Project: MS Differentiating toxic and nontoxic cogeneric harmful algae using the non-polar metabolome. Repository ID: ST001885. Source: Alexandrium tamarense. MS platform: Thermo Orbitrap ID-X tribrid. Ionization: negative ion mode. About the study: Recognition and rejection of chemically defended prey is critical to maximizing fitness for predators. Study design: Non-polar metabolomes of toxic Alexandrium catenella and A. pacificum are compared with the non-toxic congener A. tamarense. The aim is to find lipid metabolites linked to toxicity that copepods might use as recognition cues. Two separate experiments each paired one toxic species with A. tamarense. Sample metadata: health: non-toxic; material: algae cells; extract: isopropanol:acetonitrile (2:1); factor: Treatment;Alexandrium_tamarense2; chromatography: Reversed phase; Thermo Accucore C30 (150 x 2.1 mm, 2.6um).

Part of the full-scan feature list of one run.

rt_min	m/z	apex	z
0.84	537.212	8.2e5	-
0.84	503.206	8.2e5	-
0.84	337.124	8.0e5	-
0.84	547.233	7.9e5	-
0.84	523.196	7.7e5	-
0.84	575.270	6.8e5	-
0.84	517.186	6.6e5	-
0.84	337.142	6.5e5	-
0.84	481.209	6.4e5	-
0.84	438.162	6.4e5	-
0.84	410.167	6.4e5	-
0.84	399.098	6.4e5	-
0.84	435.161	6.2e5	-
0.84	313.062	5.7e5	-
0.84	563.189	5.7e5	-
0.84	489.154	5.4e5	-
0.84	337.129	5.3e5	-
0.84	603.265	5.2e5	-
0.84	453.154	5.2e5	-
0.84	551.191	4.5e5	-
0.85	491.170	1.1e6	-
0.85	465.172	9.1e5	-
0.85	421.145	8.8e5	-
0.85	495.201	8.6e5	-
0.85	485.165	8.0e5	-
0.85	291.101	7.0e5	-
0.85	425.159	6.9e5	-
0.85	519.165	6.5e5	-
0.85	527.214	6.3e5	-
0.85	453.172	5.8e5	-
0.85	385.083	5.5e5	-
0.85	281.080	4.3e5	-
0.86	353.160	1.3e6	-
0.86	535.233	1.2e6	-
0.86	363.158	1.2e6	-
0.86	543.246	1.1e6	-
0.86	519.201	1.1e6	-
0.86	517.230	9.7e5	-
0.86	489.190	9.5e5	-
0.86	471.188	9.1e5	-
